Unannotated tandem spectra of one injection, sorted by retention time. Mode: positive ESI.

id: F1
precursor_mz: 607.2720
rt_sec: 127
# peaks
189.0584 100%
272.1046 62%
419.1842 46%
607.2727 42%
171.0449 39%
391.1870 22%
261.1033 20%
318.1304 20%
244.1075 20%
460.1985 19%
120.0400 19%
233.1051 19%
290.1169 15%
254.0918 14%
$$$$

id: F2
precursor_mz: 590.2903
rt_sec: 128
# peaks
418.1846 100%
518.2599 89%
517.7635 77%
226.0944 62%
511.2837 57%
568.3082 48%
518.7605 45%
155.0470 42%
590.2922 42%
509.2506 38%
259.1196 37%
70.0130 36%
242.0913 35%
272.1046 33%
$$$$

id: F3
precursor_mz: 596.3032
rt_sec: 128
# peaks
286.1217 100%
440.2070 74%
155.0472 47%
357.1650 42%
189.0576 40%
187.0790 27%
441.2098 20%
343.1474 20%
171.0448 15%
287.1249 14%
127.0476 13%
244.1058 11%
242.0922 8%
252.1125 8%
$$$$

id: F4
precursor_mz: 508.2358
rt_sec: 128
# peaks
212.0768 100%
120.0401 96%
155.0473 85%
132.0275 83%
173.0611 48%
349.1748 42%
177.0713 41%
230.0901 31%
145.0609 26%
229.0948 25%
127.0474 20%
213.0790 15%
279.1173 15%
86.0123 13%
$$$$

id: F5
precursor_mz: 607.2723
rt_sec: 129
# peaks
189.0581 100%
272.1048 74%
419.1840 48%
171.0449 40%
607.2716 40%
261.1023 25%
244.1063 24%
120.0401 24%
391.1878 23%
233.1049 22%
318.1296 22%
460.1976 21%
254.0921 17%
290.1165 16%
$$$$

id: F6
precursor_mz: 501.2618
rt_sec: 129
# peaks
257.1031 100%
132.0275 81%
342.1996 74%
129.0272 72%
197.1010 59%
200.0761 57%
155.0475 51%
169.1016 50%
268.1455 38%
212.0773 30%
86.0487 29%
229.1061 25%
325.1729 24%
228.1103 23%
$$$$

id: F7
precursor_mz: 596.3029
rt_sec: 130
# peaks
286.1216 100%
440.2067 75%
155.0473 48%
189.0578 38%
357.1649 22%
441.2103 21%
343.1483 20%
187.0787 16%
287.1241 16%
127.0474 15%
171.0444 13%
242.0916 9%
252.1127 9%
70.0128 8%
$$$$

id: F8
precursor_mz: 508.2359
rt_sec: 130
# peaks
212.0770 100%
120.0401 83%
155.0471 71%
132.0273 66%
173.0610 38%
177.0718 37%
349.1743 36%
145.0618 25%
230.0899 24%
129.0634 19%
213.0795 16%
171.0452 16%
229.0938 14%
331.1627 14%
$$$$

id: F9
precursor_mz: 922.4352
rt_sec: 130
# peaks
922.4362 100%
778.3787 53%
511.2472 47%
779.3798 23%
681.3222 16%
512.2504 13%
509.2323 12%
679.3089 7%
412.1735 7%
394.1611 5%
568.2713 5%
414.1885 5%
242.0896 5%
456.2017 5%
$$$$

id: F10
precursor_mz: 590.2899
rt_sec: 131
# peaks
518.2599 100%
517.7644 66%
511.2837 58%
226.0942 55%
590.2903 54%
518.7603 52%
242.0913 46%
568.3075 40%
155.0476 36%
70.0130 35%
509.2500 35%
414.2266 31%
259.1192 31%
115.0450 29%
$$$$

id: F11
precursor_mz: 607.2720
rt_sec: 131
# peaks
189.0578 100%
272.1042 72%
419.1845 54%
171.0447 49%
607.2728 45%
261.1027 27%
318.1290 26%
391.1877 26%
244.1067 25%
120.0402 22%
233.1052 21%
460.1989 21%
290.1167 17%
86.0123 16%
$$$$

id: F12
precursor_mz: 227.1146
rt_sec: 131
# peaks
227.1148 100%
86.0121 59%
114.0495 41%
114.0129 37%
136.0743 33%
170.0365 32%
199.1164 30%
153.1044 20%
67.9968 17%
86.0486 14%
143.0453 12%
154.0885 10%
181.1011 8%
125.0313 8%
$$$$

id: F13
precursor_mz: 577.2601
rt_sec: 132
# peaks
189.0579 100%
361.1747 74%
242.0909 59%
171.0447 53%
290.1323 41%
389.1718 38%
185.0629 33%
318.1290 33%
577.2608 30%
120.0400 17%
157.0635 17%
86.0123 16%
362.1775 16%
506.2214 11%
$$$$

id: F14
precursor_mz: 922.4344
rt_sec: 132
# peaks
922.4342 100%
778.3781 58%
511.2473 51%
779.3820 24%
509.2303 14%
681.3201 12%
512.2511 11%
679.3053 7%
412.1748 6%
682.3225 6%
780.3829 5%
835.4019 4%
414.1878 4%
568.2689 4%
$$$$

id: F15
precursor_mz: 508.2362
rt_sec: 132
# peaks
212.0769 100%
120.0402 82%
132.0273 71%
155.0473 67%
177.0718 36%
349.1742 36%
173.0605 31%
145.0618 25%
230.0899 19%
213.0798 13%
127.0472 13%
279.1155 11%
159.0432 10%
129.0638 10%
$$$$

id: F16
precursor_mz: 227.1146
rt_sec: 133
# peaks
227.1151 100%
86.0121 56%
136.0744 34%
170.0370 33%
114.0491 33%
199.1163 30%
114.0133 28%
153.1043 14%
86.0492 13%
67.9967 13%
143.0452 10%
71.9925 10%
154.0871 8%
125.0321 6%
$$$$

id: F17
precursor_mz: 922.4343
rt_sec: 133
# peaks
922.4348 100%
778.3772 57%
511.2462 44%
779.3817 23%
681.3199 14%
509.2310 13%
512.2507 12%
679.3080 8%
780.3860 6%
682.3228 5%
242.0916 5%
568.2708 4%
412.1740 4%
414.1886 4%
$$$$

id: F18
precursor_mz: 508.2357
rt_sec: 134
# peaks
212.0768 100%
120.0404 86%
132.0271 79%
155.0473 72%
177.0715 40%
349.1744 36%
173.0608 36%
145.0611 25%
230.0895 21%
331.1623 14%
213.0804 13%
127.0473 13%
279.1157 13%
159.0429 12%
$$$$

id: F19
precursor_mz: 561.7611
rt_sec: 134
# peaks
357.1642 100%
189.0583 72%
260.1035 66%
329.1424 60%
155.0475 41%
432.1968 37%
70.0127 36%
217.0935 32%
499.2213 31%
129.0634 29%
212.0776 28%
561.7617 28%
171.0443 27%
383.6674 27%
$$$$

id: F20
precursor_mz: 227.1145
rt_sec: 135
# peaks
227.1148 100%
86.0122 66%
114.0131 35%
136.0750 34%
170.0371 30%
114.0498 29%
199.1166 23%
153.1046 14%
86.0485 12%
143.0450 12%
67.9965 11%
154.0879 8%
71.9928 8%
125.0314 7%
$$$$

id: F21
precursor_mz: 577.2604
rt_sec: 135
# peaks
189.0580 100%
361.1750 85%
242.0909 65%
171.0449 50%
290.1321 43%
389.1717 42%
185.0624 32%
318.1288 32%
577.2606 30%
157.0633 21%
362.1774 19%
120.0401 18%
86.0122 15%
390.1737 11%
$$$$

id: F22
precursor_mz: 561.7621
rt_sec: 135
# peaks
357.1644 100%
260.1036 71%
329.1423 59%
189.0580 55%
432.1968 41%
155.0476 40%
561.7627 37%
499.2217 36%
171.0444 29%
70.0129 29%
383.6683 26%
127.0472 22%
268.1099 22%
212.0770 21%
$$$$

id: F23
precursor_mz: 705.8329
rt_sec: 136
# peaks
286.1217 100%
189.0578 37%
343.1476 23%
155.0477 19%
287.1245 17%
705.8307 15%
129.0634 14%
127.0471 11%
157.0631 9%
70.0130 7%
568.2731 6%
511.2462 6%
344.1491 5%
171.0442 5%
$$$$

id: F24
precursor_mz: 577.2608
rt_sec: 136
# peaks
189.0579 100%
361.1751 77%
242.0910 64%
171.0447 58%
290.1321 41%
389.1720 40%
185.0627 38%
318.1287 32%
577.2609 27%
86.0122 22%
157.0634 20%
120.0401 20%
362.1774 18%
143.0450 14%
$$$$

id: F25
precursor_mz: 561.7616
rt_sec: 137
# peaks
357.1643 100%
260.1036 79%
189.0581 65%
329.1422 45%
155.0468 45%
70.0128 35%
561.7614 33%
432.1977 32%
171.0452 30%
383.6663 29%
127.0475 29%
279.1153 26%
499.2199 24%
349.1748 21%
$$$$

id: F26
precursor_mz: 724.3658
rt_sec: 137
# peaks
383.1819 100%
440.2070 40%
724.3656 32%
286.1215 30%
384.1848 23%
155.0472 18%
568.2721 11%
342.1641 10%
268.1093 10%
127.0469 10%
441.2084 9%
325.1367 9%
439.2223 9%
609.2990 8%
$$$$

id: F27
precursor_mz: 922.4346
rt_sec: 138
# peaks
922.4363 100%
778.3788 50%
511.2470 47%
779.3826 21%
681.3198 13%
512.2510 12%
286.1211 12%
509.2298 10%
414.1910 8%
242.0908 8%
456.2024 8%
906.4380 8%
189.0583 7%
679.3058 7%
$$$$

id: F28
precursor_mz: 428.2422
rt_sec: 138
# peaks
173.0606 100%
129.0636 54%
116.0291 46%
157.0635 33%
72.0290 13%
272.1416 9%
174.0641 8%
127.0474 8%
155.0481 7%
70.0131 5%
256.1443 5%
130.0662 4%
158.0652 4%
171.0446 4%
$$$$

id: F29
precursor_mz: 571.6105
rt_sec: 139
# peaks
129.0634 100%
171.0450 82%
523.5910 75%
189.0581 68%
523.9255 59%
86.0121 59%
204.1069 48%
445.2337 43%
143.0454 41%
524.2595 35%
242.0915 35%
300.1019 33%
132.0275 27%
155.0477 24%
$$$$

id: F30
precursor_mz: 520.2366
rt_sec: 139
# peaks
171.0449 100%
361.1754 64%
242.0908 61%
120.0403 47%
185.0627 47%
290.1330 45%
132.0272 45%
318.1285 42%
157.0637 38%
389.1716 28%
86.0120 25%
143.0450 23%
279.1141 16%
520.2379 16%
$$$$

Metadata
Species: Xenorhabdus hominickii
Mass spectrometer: impact HD
Sample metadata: extract: methanol; medium: DSMZ medium 514; strain: DSM 17903; setting: growth temperature 28 C
Title: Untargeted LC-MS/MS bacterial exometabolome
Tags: Natural products
